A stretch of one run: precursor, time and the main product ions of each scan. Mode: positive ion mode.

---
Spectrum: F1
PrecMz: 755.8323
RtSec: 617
moz: [755.831, 117.089, 175.130, 679.450, 157.120, 115.074, 99.079, 447.285, 389.246, 621.408, 563.367, 233.170, 505.326, 454.275, 87.043, 737.497, 425.257, 483.300]
height: [999, 14, 8, 8, 8, 8, 7, 7, 7, 7, 6, 6, 6, 5, 5, 5, 5, 5]

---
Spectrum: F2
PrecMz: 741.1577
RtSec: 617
moz: [741.156, 117.090, 175.131, 233.171, 157.121, 115.074, 447.286, 621.409, 99.080, 389.247, 737.489, 417.255, 446.278, 533.339, 89.059, 504.317, 133.085, 475.294, 461.285, 607.391, 709.469, 519.325, 87.043]
height: [999, 18, 13, 8, 8, 8, 7, 7, 7, 7, 6, 6, 6, 6, 6, 6, 6, 5, 5, 5, 5, 5, 5]

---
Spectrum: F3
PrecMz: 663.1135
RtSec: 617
moz: [663.108, 117.089, 447.288, 175.131, 389.245, 505.329, 115.074, 108.084, 621.408, 157.119, 431.270, 409.261, 433.273, 563.369, 489.313, 402.253, 460.294, 607.392, 491.312, 549.349, 233.172, 99.079, 313.195, 375.233, 419.261, 380.239, 518.337, 361.214]
height: [999, 22, 22, 17, 16, 16, 15, 14, 13, 13, 12, 11, 11, 11, 11, 10, 10, 9, 9, 9, 9, 8, 8, 8, 8, 8, 7, 7]

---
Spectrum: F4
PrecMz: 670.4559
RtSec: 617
moz: [117.089, 395.245, 482.308, 453.287, 447.286, 424.265, 438.281, 409.261, 419.256, 511.327, 389.245, 505.326, 361.214, 496.322, 467.303, 175.130, 366.225, 380.241, 477.298, 460.293, 431.273, 424.768, 453.788, 233.171, 563.369, 402.251, 621.408, 540.348]
height: [999, 963, 908, 802, 764, 746, 745, 703, 699, 698, 682, 625, 589, 573, 566, 549, 530, 512, 498, 457, 452, 417, 397, 395, 381, 368, 361, 359]

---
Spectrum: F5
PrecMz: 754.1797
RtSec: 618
moz: [750.488, 750.820, 751.157, 117.089, 751.491, 175.130, 737.494, 679.454, 505.326, 157.119, 563.369, 483.298, 454.277, 621.411, 447.287, 512.318, 389.245, 711.449, 99.078, 425.255, 380.239, 467.304, 751.821, 438.282, 133.084, 570.361, 115.073, 396.234]
height: [999, 934, 732, 350, 288, 276, 240, 226, 208, 203, 198, 186, 183, 180, 174, 165, 164, 162, 162, 148, 145, 142, 134, 133, 132, 130, 128, 127]

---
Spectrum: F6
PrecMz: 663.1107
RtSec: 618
moz: [663.109, 117.090, 447.288, 505.327, 621.411, 563.370, 389.247, 175.131, 433.272, 409.261, 438.282, 402.252, 431.274, 373.233, 99.079, 460.295, 375.231, 489.320, 607.397, 549.354, 467.305, 496.326, 491.314, 518.337, 157.119, 460.798, 115.075, 547.356]
height: [999, 17, 16, 14, 14, 13, 12, 11, 11, 11, 10, 10, 10, 9, 8, 8, 8, 8, 8, 7, 7, 7, 7, 7, 7, 7, 6, 6]

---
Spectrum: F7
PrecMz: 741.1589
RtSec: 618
moz: [741.157, 175.131, 117.090, 737.494, 157.120, 447.289, 461.285, 389.248, 679.455, 505.329, 115.074, 233.172, 490.307, 432.268, 438.284, 621.413]
height: [999, 11, 10, 8, 7, 7, 7, 6, 6, 6, 6, 6, 6, 6, 5, 5]

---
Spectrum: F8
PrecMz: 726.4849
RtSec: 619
moz: [726.482, 722.963, 723.215, 117.089, 723.469, 175.131, 722.711, 99.079, 157.120, 115.074, 447.289, 505.325, 108.084, 87.044, 233.173, 389.245, 424.264, 453.286, 409.262, 482.308, 621.411, 723.718, 679.455, 563.368, 651.421, 133.085, 677.784, 438.284]
height: [999, 35, 29, 21, 20, 19, 17, 11, 10, 10, 10, 9, 9, 8, 8, 8, 8, 7, 7, 7, 7, 7, 7, 6, 6, 6, 6, 6]

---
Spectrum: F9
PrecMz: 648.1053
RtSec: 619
moz: [648.098, 447.289, 117.089, 389.246, 175.130, 563.370, 108.084, 233.172, 621.411, 505.330, 409.262, 467.303, 438.283, 157.117, 99.079, 329.154, 123.041, 429.278, 525.342, 371.236, 351.218, 448.290, 313.196, 491.313, 115.074, 87.043, 157.104, 331.208]
height: [999, 37, 35, 32, 26, 25, 23, 21, 21, 20, 19, 16, 16, 15, 12, 12, 12, 12, 11, 11, 10, 10, 10, 10, 10, 9, 9, 9]

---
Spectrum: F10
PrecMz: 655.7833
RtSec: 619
moz: [653.172, 653.421, 652.920, 653.674, 489.316, 447.287, 402.254, 460.296, 409.263, 117.089, 438.282, 433.272, 431.274, 389.248, 467.302, 375.231, 380.240, 653.923, 373.232, 505.330, 175.131, 496.325, 491.314, 431.779, 460.797, 518.340, 351.220, 563.369]
height: [999, 918, 889, 500, 425, 413, 409, 400, 385, 375, 362, 342, 327, 322, 308, 290, 279, 270, 267, 266, 259, 257, 241, 232, 220, 217, 209, 174]

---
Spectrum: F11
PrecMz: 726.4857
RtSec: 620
moz: [726.483, 722.965, 723.213, 117.090, 723.470, 447.288, 175.132, 722.716, 439.273, 679.453, 621.410, 157.121, 99.079, 505.332, 389.247, 563.372, 468.294, 115.074, 410.255, 233.172, 526.336, 424.266, 133.085, 409.262, 497.316, 87.043, 438.282]
height: [999, 21, 15, 14, 13, 13, 12, 10, 9, 9, 9, 8, 8, 8, 7, 7, 7, 7, 7, 6, 6, 6, 6, 5, 5, 5, 5]

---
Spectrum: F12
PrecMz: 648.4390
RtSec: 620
moz: [648.434, 447.289, 117.091, 563.371, 389.248, 505.332, 175.131, 409.262, 621.414, 438.282, 380.243, 467.302, 496.321, 331.205, 108.085, 157.121, 233.173, 371.236, 115.075, 438.785, 99.079, 409.764, 186.122, 313.196, 622.413, 448.296, 137.105, 429.281]
height: [999, 28, 21, 20, 20, 19, 19, 16, 16, 15, 13, 12, 12, 10, 10, 10, 9, 9, 9, 9, 8, 7, 7, 7, 7, 7, 6, 6]

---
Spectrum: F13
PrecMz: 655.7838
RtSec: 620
moz: [653.422, 653.172, 652.921, 460.295, 438.282, 389.249, 431.275, 447.288, 467.303, 433.275, 117.089, 409.261, 653.671, 489.316, 402.258, 375.232, 175.131, 373.234, 380.241, 505.331, 563.372, 351.221, 467.807, 431.779, 491.312, 525.347, 438.784, 496.326]
height: [999, 986, 736, 489, 481, 470, 461, 431, 419, 417, 399, 382, 380, 367, 354, 338, 325, 319, 307, 272, 240, 217, 213, 210, 209, 208, 198, 198]

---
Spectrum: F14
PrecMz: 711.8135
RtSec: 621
moz: [711.808, 117.089, 175.130, 447.289, 389.246, 563.371, 87.044, 108.085, 505.328, 233.173, 115.074, 663.112, 663.437, 621.410, 99.079, 405.243, 679.455, 157.121, 347.201, 133.084, 419.257, 535.339, 662.778, 433.274, 709.470, 313.195, 391.227, 475.301]
height: [999, 28, 18, 16, 13, 13, 12, 12, 12, 11, 11, 11, 11, 10, 10, 10, 10, 10, 9, 8, 8, 8, 7, 7, 7, 7, 7, 6]

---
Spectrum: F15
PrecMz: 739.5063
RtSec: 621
moz: [735.814, 736.149, 736.484, 737.491, 447.288, 117.090, 736.819, 175.131, 519.327, 505.329, 461.283, 389.246, 490.309, 563.374, 432.265, 621.411, 233.173, 679.454, 725.462, 548.349, 409.261, 403.244, 438.283, 99.079, 577.373, 667.420, 496.327, 467.304]
height: [999, 876, 470, 315, 306, 293, 254, 253, 253, 227, 203, 202, 196, 192, 189, 182, 178, 176, 175, 171, 169, 166, 142, 141, 139, 137, 134, 134]

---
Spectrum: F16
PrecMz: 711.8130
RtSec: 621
moz: [711.810, 117.090, 447.290, 175.131, 389.250, 505.330, 115.075, 679.455, 621.414, 108.084, 563.372, 157.121, 446.282, 99.081, 504.324, 405.244, 695.448, 233.173, 417.261, 438.284, 663.446, 475.303, 463.285, 186.122, 388.242, 391.228, 562.367, 533.343]
height: [999, 21, 16, 14, 12, 11, 10, 10, 9, 9, 9, 9, 9, 8, 8, 7, 7, 7, 7, 7, 7, 6, 6, 6, 6, 6, 5, 5]

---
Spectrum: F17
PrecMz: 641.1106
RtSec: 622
moz: [409.264, 447.290, 438.284, 467.305, 380.243, 389.248, 496.326, 505.331, 438.786, 117.091, 467.807, 175.131, 563.372, 409.766, 621.414, 351.222, 525.347, 313.197, 496.828, 331.206, 380.744, 371.237, 448.294, 186.123, 157.101, 554.370, 81.030, 233.174]
height: [999, 941, 940, 838, 786, 759, 745, 579, 538, 471, 426, 417, 407, 402, 392, 379, 353, 352, 326, 299, 286, 280, 248, 214, 214, 209, 208, 200]

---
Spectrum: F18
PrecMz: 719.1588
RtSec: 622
moz: [439.276, 468.296, 117.090, 447.290, 410.254, 497.316, 175.131, 662.779, 389.249, 381.235, 663.112, 505.332, 467.306, 409.261, 438.283, 496.325, 663.445, 526.334, 555.358, 380.243, 391.229, 449.271, 621.413, 177.111, 417.261, 468.797, 584.380, 352.213]
height: [999, 994, 981, 796, 774, 761, 728, 698, 689, 686, 668, 659, 650, 627, 621, 615, 581, 570, 563, 559, 527, 503, 461, 454, 430, 428, 428, 428]

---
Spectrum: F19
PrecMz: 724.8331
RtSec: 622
moz: [721.476, 721.143, 721.811, 722.716, 722.968, 722.470, 117.091, 505.332, 175.132, 679.459, 447.290, 468.295, 722.144, 389.248, 438.286, 497.318, 439.275, 563.373, 526.339, 621.414, 410.254, 409.262, 467.305, 496.330, 391.230, 723.216, 681.440, 380.244]
height: [999, 734, 656, 525, 471, 370, 362, 327, 310, 307, 303, 303, 277, 263, 259, 252, 251, 244, 244, 241, 240, 214, 205, 199, 190, 189, 180, 173]

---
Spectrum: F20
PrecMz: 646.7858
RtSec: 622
moz: [447.291, 389.249, 505.332, 409.265, 621.414, 563.372, 438.286, 467.305, 175.132, 117.090, 496.325, 380.243, 313.197, 467.807, 438.787, 525.348, 331.207, 409.767, 371.238, 233.172, 622.418, 554.367, 496.828, 525.850, 448.293, 108.085, 506.334, 351.221]
height: [999, 946, 844, 761, 727, 706, 691, 627, 545, 530, 520, 475, 392, 392, 378, 332, 320, 311, 307, 298, 275, 269, 267, 253, 252, 251, 230, 229]

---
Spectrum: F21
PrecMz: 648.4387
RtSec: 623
moz: [648.437, 447.292, 389.250, 505.333, 621.418, 438.287, 409.266, 467.306, 563.375, 496.329, 117.090, 380.244, 438.787, 313.198, 175.132, 525.347, 467.806, 233.173, 371.238, 331.209, 409.766, 554.369, 622.418, 448.294, 506.336]
height: [999, 19, 18, 16, 15, 14, 14, 12, 12, 11, 11, 9, 7, 7, 7, 6, 6, 6, 6, 6, 5, 5, 5, 5, 5]

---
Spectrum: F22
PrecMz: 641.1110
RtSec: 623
moz: [438.285, 447.291, 409.265, 467.306, 389.250, 380.243, 496.328, 505.331, 117.090, 621.416, 525.348, 409.767, 175.131, 438.788, 351.223, 467.810, 563.374, 313.197, 496.828, 371.239, 331.209, 380.746, 233.174, 554.370, 342.218, 390.253, 448.296, 506.334]
height: [999, 928, 911, 872, 823, 686, 612, 598, 478, 473, 469, 467, 450, 444, 429, 427, 396, 376, 349, 346, 293, 262, 252, 225, 209, 207, 206, 198]

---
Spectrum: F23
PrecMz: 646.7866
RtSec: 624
moz: [447.291, 409.265, 389.250, 505.333, 438.286, 621.416, 467.307, 563.374, 496.329, 117.091, 380.245, 175.131, 525.348, 409.766, 496.828, 331.208, 438.790, 313.198, 622.419, 351.224, 467.808, 487.321, 448.292, 554.370, 233.174, 371.239, 506.336, 380.746]
height: [999, 830, 809, 808, 798, 798, 667, 635, 592, 531, 527, 431, 401, 394, 372, 356, 337, 321, 304, 282, 278, 275, 271, 265, 257, 255, 254, 243]

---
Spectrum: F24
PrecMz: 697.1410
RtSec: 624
moz: [697.136, 117.091, 175.132, 447.291, 505.333, 157.121, 679.454, 389.250, 99.081, 453.291, 563.374, 108.085, 648.436, 87.045, 438.288, 424.273, 166.128, 233.173, 482.309, 395.250, 115.075, 313.197, 419.261, 496.326, 651.424, 621.418, 361.216, 648.102]
height: [999, 22, 20, 19, 16, 15, 14, 12, 12, 12, 12, 11, 11, 10, 10, 10, 10, 9, 9, 9, 9, 9, 9, 9, 9, 9, 8, 8]

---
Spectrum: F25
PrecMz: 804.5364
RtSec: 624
moz: [804.535, 117.090, 175.132, 157.121, 115.075, 447.287, 99.080, 505.327, 133.086, 233.174, 563.362, 679.452]
height: [999, 11, 9, 8, 8, 7, 6, 6, 6, 6, 6, 5]

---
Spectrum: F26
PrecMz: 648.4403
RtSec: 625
moz: [648.440, 447.292, 621.417, 505.334, 438.288, 389.250, 409.266, 467.307, 563.377, 496.327, 380.246, 175.133, 117.090, 525.350, 313.199, 438.790, 467.809, 351.225, 331.209, 409.767, 525.851, 448.297, 645.424, 645.923, 371.240]
height: [999, 18, 16, 16, 16, 14, 14, 13, 13, 12, 9, 9, 9, 7, 6, 6, 6, 6, 6, 5, 5, 5, 5, 5, 5]

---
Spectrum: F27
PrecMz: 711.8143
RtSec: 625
moz: [711.813, 447.292, 117.091, 475.304, 505.336, 446.284, 175.132, 621.419, 417.265, 389.250, 679.458, 563.376, 533.347, 409.266, 438.286, 504.327, 695.454, 467.308]
height: [999, 10, 10, 9, 8, 8, 8, 8, 8, 8, 8, 7, 7, 7, 6, 6, 6, 5]

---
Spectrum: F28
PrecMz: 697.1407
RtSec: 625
moz: [697.138, 117.090, 175.133, 447.292, 389.251, 679.456, 505.332, 621.420, 563.378, 99.081, 157.122, 482.312, 511.336, 419.262, 453.293, 438.287, 108.086, 424.271, 467.305, 409.265, 395.251, 651.428, 115.075, 477.305, 366.229, 380.244, 233.174, 540.355]
height: [999, 14, 14, 13, 11, 11, 10, 10, 9, 9, 9, 9, 9, 9, 8, 7, 7, 7, 7, 6, 6, 6, 6, 6, 6, 6, 6, 6]

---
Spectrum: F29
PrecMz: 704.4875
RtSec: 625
moz: [475.305, 446.285, 447.293, 417.263, 504.327, 389.252, 648.107, 648.441, 117.091, 409.267, 700.957, 388.242, 438.286, 505.333, 533.346, 467.308, 701.210, 562.365, 380.246, 621.417, 496.331, 679.459, 463.288, 563.372, 405.243, 175.133, 701.459, 409.768]
height: [999, 977, 891, 881, 841, 835, 832, 814, 813, 736, 735, 719, 711, 676, 641, 609, 577, 556, 521, 519, 497, 497, 493, 461, 455, 449, 427, 423]

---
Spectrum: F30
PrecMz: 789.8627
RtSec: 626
moz: [789.862, 117.091, 99.081, 175.133, 737.498, 447.284, 157.122, 563.368]
height: [999, 10, 9, 8, 6, 6, 6, 6]

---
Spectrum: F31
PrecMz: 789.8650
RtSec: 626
moz: [789.864, 117.091, 505.327, 563.369, 175.133, 447.286, 621.413, 679.458, 389.247, 737.503, 99.081, 233.175, 115.075]
height: [999, 10, 9, 8, 7, 7, 7, 7, 6, 5, 5, 5, 5]

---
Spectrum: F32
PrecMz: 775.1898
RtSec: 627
moz: [775.189, 117.092, 115.076, 99.080, 175.132, 157.122, 726.486]
height: [999, 8, 8, 8, 8, 7, 5]

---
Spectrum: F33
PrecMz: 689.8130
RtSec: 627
moz: [424.273, 482.313, 453.293, 117.091, 447.292, 438.287, 389.251, 409.267, 467.309, 419.263, 511.334, 395.252, 175.133, 380.247, 540.355, 505.335, 679.459, 482.816, 477.303, 424.775, 361.220, 496.328, 157.122, 651.432, 453.797, 563.378, 621.418, 366.232]
height: [999, 969, 919, 835, 834, 759, 682, 655, 654, 628, 625, 609, 605, 552, 533, 519, 452, 451, 449, 446, 440, 439, 437, 414, 376, 376, 358, 354]

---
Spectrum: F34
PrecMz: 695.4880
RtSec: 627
moz: [117.091, 447.295, 621.420, 679.466, 175.133, 438.286, 419.262, 651.432, 424.273, 389.251, 505.335, 453.294, 409.266, 563.377, 482.315, 467.309, 511.338, 540.358, 477.304, 115.076, 380.246, 648.438, 361.221, 496.332, 593.389, 395.254, 535.345, 366.230]
height: [999, 808, 751, 739, 727, 673, 663, 649, 642, 631, 603, 599, 591, 539, 516, 508, 481, 481, 466, 447, 431, 431, 422, 422, 407, 406, 373, 368]

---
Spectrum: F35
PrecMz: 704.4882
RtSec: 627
moz: [475.307, 447.292, 446.285, 117.091, 504.326, 417.264, 409.269, 438.290, 388.244, 700.956, 648.442, 533.347, 496.327, 389.251, 505.334, 380.246, 175.132, 467.309, 359.223, 648.105, 621.417, 701.210, 405.246, 347.202, 637.413, 682.127, 679.457, 695.457]
height: [999, 975, 915, 744, 708, 683, 675, 660, 658, 597, 545, 542, 540, 527, 515, 510, 507, 502, 467, 467, 465, 447, 437, 422, 420, 417, 407, 403]

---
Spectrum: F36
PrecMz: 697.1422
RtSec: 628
moz: [697.141, 447.295, 679.461, 424.274, 482.316, 117.091, 453.294, 389.252, 409.267, 563.380, 511.336, 419.264, 621.418, 505.337, 395.252, 651.434, 438.288, 175.133, 496.329, 361.219, 380.247]
height: [999, 10, 10, 9, 9, 9, 8, 8, 8, 7, 7, 7, 7, 7, 6, 6, 6, 6, 5, 5, 5]

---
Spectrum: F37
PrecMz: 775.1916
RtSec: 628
moz: [775.191, 117.091, 175.133, 157.123, 447.294, 133.086, 115.075, 505.337, 737.503, 570.372, 454.282]
height: [999, 11, 9, 7, 7, 6, 6, 5, 5, 5, 5]

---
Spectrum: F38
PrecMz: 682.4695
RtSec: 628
moz: [682.466, 678.946, 679.454, 679.199, 447.296, 117.092, 389.253, 175.133, 563.379, 108.087, 505.337, 621.420, 431.279, 460.302, 678.697, 665.451, 438.288, 409.268, 157.123, 433.279, 549.366, 680.465, 467.310, 489.322, 233.176, 99.081, 607.404, 491.321]
height: [999, 40, 29, 28, 17, 17, 14, 14, 12, 11, 11, 11, 10, 10, 10, 10, 10, 10, 9, 9, 9, 9, 8, 8, 8, 7, 7, 7]

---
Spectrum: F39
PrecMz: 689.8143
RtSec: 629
moz: [482.316, 453.296, 424.274, 511.337, 438.291, 395.254, 389.254, 447.295, 409.269, 419.262, 117.091, 467.309, 453.796, 366.232, 175.133, 496.331, 380.248, 424.775, 505.337, 477.306, 431.281, 540.356, 361.220, 482.820, 679.465, 371.243, 99.081, 313.200]
height: [999, 996, 994, 943, 910, 861, 858, 790, 725, 721, 696, 657, 627, 575, 562, 557, 552, 547, 523, 518, 485, 477, 468, 462, 453, 437, 435, 422]

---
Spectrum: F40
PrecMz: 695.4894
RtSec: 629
moz: [679.464, 438.290, 389.252, 117.092, 419.264, 447.293, 453.293, 505.340, 424.274, 175.133, 482.316, 409.267, 563.379, 621.421, 540.357, 467.313, 511.340, 651.430, 157.122, 233.176, 395.254, 482.817, 511.838, 496.329, 535.348, 361.223, 371.243, 525.352]
height: [999, 971, 913, 909, 885, 860, 829, 813, 804, 782, 748, 742, 732, 724, 641, 584, 574, 537, 526, 519, 509, 480, 479, 478, 477, 465, 457, 453]

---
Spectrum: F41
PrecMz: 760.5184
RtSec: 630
moz: [760.517, 175.134, 117.091, 447.296, 519.340, 758.999, 99.081, 157.123, 432.271, 389.253, 679.466, 563.381, 621.423]
height: [999, 7, 7, 6, 6, 6, 6, 6, 6, 5, 5, 5, 5]

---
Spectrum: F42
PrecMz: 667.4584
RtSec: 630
moz: [667.456, 447.297, 117.092, 505.339, 563.380, 621.422, 438.290, 389.255, 175.133, 467.312, 115.076, 380.246, 108.086, 99.081, 409.269, 186.126, 233.178, 371.240, 467.814, 622.423, 157.122, 496.834, 81.032, 123.042, 87.045, 525.354]
height: [999, 31, 25, 21, 21, 20, 20, 19, 18, 15, 15, 14, 12, 11, 11, 11, 10, 9, 9, 9, 9, 9, 9, 8, 8, 8]

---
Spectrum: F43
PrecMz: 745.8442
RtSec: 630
moz: [745.842, 697.143, 175.134, 117.091, 115.076, 697.479, 233.177, 696.809, 447.296, 87.045, 99.080, 438.287, 737.502, 424.274, 511.334, 467.308, 679.460, 157.122, 453.294, 651.433, 505.334, 410.259]
height: [999, 13, 13, 10, 9, 8, 8, 7, 7, 7, 7, 6, 6, 6, 6, 6, 6, 6, 6, 5, 5, 5]

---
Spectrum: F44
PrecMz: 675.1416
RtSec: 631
moz: [431.282, 438.291, 460.303, 402.262, 447.297, 409.269, 467.309, 117.092, 380.248, 489.323, 496.331, 433.280, 389.255, 373.240, 505.339, 518.346, 491.320, 175.134, 431.783, 460.805, 402.764, 525.354, 467.811, 489.827, 351.228, 438.792, 409.772, 549.365]
height: [999, 931, 924, 813, 775, 774, 762, 739, 699, 687, 687, 675, 617, 613, 540, 526, 468, 465, 462, 441, 428, 420, 418, 414, 386, 386, 378, 378]

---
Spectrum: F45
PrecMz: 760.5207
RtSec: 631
moz: [760.520, 519.338, 117.092, 432.275, 505.340, 175.135, 563.383, 461.296, 490.315, 737.510, 99.082, 157.124, 548.357, 447.296, 679.471, 133.087, 621.424]
height: [999, 8, 7, 7, 7, 6, 6, 6, 6, 6, 6, 6, 6, 6, 5, 5, 5]

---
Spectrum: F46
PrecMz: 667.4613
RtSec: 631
moz: [667.459, 447.297, 621.423, 505.341, 389.254, 467.312, 175.135, 117.092, 409.272, 438.293, 380.251, 563.379, 496.336, 233.177, 157.123, 438.795, 371.244, 525.358, 467.814, 331.212, 108.087, 409.775, 115.077, 99.081, 313.201, 186.125, 554.378, 157.107]
height: [999, 22, 20, 20, 19, 18, 18, 16, 15, 14, 13, 13, 12, 9, 9, 9, 9, 8, 8, 8, 8, 7, 7, 7, 7, 7, 6, 6]

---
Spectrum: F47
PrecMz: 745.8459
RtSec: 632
moz: [745.844, 117.092, 389.256, 737.508, 447.297, 157.124, 175.135, 468.305, 497.324, 438.291, 679.470, 621.423, 115.076, 233.178, 739.495, 87.045, 555.366]
height: [999, 9, 8, 8, 7, 7, 7, 7, 6, 6, 6, 6, 6, 6, 6, 6, 5]

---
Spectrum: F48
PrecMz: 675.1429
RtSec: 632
moz: [460.303, 438.291, 409.269, 431.282, 117.092, 447.298, 402.263, 389.254, 467.313, 433.280, 489.326, 373.241, 380.248, 518.348, 460.806, 496.334, 525.357, 375.238, 491.323, 505.341, 175.134, 621.421, 409.774, 438.793, 549.366, 371.245, 547.366, 431.785]
height: [999, 987, 976, 958, 943, 859, 843, 841, 804, 784, 703, 674, 631, 608, 596, 592, 571, 569, 555, 512, 510, 478, 449, 439, 409, 394, 394, 384]

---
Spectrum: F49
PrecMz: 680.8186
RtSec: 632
moz: [678.701, 678.952, 678.449, 679.201, 505.338, 447.298, 665.450, 621.424, 431.284, 563.381, 489.326, 460.305, 389.254, 496.337, 402.261, 117.092, 438.292, 380.250, 175.134, 409.270, 467.314, 433.283, 375.240, 373.242, 607.408, 518.346, 547.371, 460.808]
height: [999, 714, 682, 369, 296, 288, 280, 266, 264, 262, 252, 233, 231, 225, 221, 219, 214, 208, 194, 193, 188, 185, 174, 170, 160, 156, 149, 145]

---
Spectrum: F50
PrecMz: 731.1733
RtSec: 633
moz: [731.171, 682.806, 682.471, 117.092, 447.296, 233.178, 621.423, 505.339, 115.077, 446.291, 175.135, 504.335, 417.270, 99.082, 679.468, 475.314, 563.383, 389.257, 157.124, 467.311, 409.270, 108.087, 682.136, 533.354, 405.252, 431.286, 438.293, 695.464]
height: [999, 14, 14, 13, 12, 11, 10, 10, 9, 9, 8, 8, 8, 8, 8, 8, 7, 7, 7, 7, 7, 7, 7, 6, 6, 6, 6, 5]

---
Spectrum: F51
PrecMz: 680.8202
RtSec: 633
moz: [678.702, 678.953, 678.452, 679.204, 447.300, 389.256, 431.286, 438.292, 489.325, 491.326, 402.265, 621.424, 409.271, 505.341, 460.304, 433.284, 563.384, 467.316, 518.349, 117.092, 665.454, 380.252, 496.336, 607.410, 375.240, 175.135, 373.241, 547.368]
height: [999, 890, 764, 460, 420, 405, 369, 350, 336, 320, 303, 303, 295, 291, 285, 279, 276, 253, 245, 240, 235, 227, 218, 216, 214, 210, 181, 178]

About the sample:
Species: Mus musculus
Mass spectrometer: maXis
Preparation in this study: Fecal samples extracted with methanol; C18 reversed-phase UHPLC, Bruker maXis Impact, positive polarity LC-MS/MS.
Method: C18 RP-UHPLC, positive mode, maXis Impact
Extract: methanol
Material: feces
Dataset: SEED Mouse Fecal
Repository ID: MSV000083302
